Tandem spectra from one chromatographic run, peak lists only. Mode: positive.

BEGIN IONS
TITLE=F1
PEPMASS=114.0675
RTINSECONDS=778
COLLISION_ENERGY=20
70.065 67
114.066 100
END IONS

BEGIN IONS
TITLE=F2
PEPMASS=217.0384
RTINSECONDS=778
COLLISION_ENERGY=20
98.975 100
116.986 45
END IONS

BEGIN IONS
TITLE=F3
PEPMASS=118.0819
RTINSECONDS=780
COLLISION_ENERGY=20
118.087 100
END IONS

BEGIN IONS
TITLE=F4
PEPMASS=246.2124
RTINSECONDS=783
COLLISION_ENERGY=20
70.064 90
88.076 100
END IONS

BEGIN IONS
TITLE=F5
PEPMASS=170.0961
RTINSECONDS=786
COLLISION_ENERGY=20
68.049 10
83.060 16
95.060 33
96.068 100
97.075 22
109.077 43
124.087 50
125.072 10
126.104 18
170.093 47
END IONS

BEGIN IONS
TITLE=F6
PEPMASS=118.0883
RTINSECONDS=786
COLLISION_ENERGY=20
118.087 100
END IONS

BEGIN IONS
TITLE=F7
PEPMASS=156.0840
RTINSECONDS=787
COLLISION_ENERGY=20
82.053 13
83.060 27
93.044 20
95.060 9
98.975 4
110.072 100
111.075 5
END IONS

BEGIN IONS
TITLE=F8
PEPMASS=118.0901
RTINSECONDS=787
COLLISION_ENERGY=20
118.087 100
END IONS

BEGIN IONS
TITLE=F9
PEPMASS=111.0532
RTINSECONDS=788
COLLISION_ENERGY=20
82.053 89
111.056 100
END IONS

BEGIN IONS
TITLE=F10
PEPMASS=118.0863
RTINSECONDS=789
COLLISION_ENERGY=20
118.086 100
END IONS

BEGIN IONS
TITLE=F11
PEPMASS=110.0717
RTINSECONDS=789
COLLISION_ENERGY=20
82.052 100
END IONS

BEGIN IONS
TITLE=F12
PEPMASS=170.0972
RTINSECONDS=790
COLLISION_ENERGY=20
68.050 8
81.045 7
83.061 14
95.061 27
96.068 100
97.075 23
109.076 30
124.087 36
125.072 7
126.102 12
END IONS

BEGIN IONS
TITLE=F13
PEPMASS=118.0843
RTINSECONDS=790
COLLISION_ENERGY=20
118.087 100
END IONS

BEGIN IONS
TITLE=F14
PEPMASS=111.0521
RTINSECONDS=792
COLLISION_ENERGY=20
82.053 86
111.056 100
END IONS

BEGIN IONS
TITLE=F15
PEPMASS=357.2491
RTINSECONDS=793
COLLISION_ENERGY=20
357.250 100
END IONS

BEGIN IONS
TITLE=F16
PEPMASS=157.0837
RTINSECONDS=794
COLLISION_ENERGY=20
82.052 7
83.060 26
93.045 16
95.061 8
98.975 5
110.072 100
111.075 5
END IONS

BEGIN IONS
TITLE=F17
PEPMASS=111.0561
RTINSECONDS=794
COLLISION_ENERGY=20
82.053 100
111.055 98
END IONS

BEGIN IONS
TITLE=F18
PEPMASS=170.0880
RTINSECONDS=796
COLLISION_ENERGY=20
81.045 6
83.060 11
95.060 26
96.068 100
97.075 22
109.077 35
124.087 40
125.072 13
126.104 15
END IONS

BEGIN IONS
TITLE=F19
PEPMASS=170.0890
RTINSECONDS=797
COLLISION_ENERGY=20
68.050 6
83.061 13
95.060 26
96.068 100
97.075 16
109.076 32
124.087 35
125.071 13
126.103 23
END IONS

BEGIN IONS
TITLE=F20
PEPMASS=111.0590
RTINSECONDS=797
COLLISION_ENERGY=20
82.052 100
83.061 64
111.056 80
END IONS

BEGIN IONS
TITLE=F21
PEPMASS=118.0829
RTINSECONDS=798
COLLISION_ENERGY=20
118.087 100
END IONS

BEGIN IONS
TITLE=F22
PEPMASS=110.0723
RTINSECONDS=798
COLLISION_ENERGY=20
82.053 100
END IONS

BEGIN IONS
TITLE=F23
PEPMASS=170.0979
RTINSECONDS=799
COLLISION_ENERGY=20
83.060 15
95.060 29
96.068 100
97.076 20
109.077 33
124.088 37
125.072 12
126.103 18
END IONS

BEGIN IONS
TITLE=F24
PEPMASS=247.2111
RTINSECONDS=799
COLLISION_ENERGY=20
70.065 100
END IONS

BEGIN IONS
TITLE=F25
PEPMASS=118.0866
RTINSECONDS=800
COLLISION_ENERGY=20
118.087 100
END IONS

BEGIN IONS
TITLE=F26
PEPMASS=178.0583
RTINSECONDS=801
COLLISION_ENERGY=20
84.080 100
END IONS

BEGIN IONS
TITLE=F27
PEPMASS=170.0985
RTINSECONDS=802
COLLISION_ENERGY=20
68.049 8
83.061 13
95.060 16
96.068 100
97.076 20
109.076 33
124.088 43
125.072 18
126.103 20
END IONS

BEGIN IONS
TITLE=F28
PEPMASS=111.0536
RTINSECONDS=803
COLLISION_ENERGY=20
82.053 81
83.060 100
END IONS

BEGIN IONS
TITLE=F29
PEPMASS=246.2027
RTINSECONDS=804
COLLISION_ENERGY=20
88.076 30
228.196 20
246.207 100
END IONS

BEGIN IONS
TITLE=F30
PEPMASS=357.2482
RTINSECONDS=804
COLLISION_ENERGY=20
357.248 100
END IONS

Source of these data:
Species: Homo sapiens
Mass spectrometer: Bruker Impact II QqTOF
Study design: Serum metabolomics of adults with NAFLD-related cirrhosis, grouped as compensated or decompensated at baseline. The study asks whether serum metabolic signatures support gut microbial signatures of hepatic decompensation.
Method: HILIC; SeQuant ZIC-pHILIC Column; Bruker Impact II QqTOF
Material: serum
Clinical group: decompensated NAFLD-related cirrhosis
Sample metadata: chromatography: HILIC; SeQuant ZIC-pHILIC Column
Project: Cirrhosis-related metabolomics study
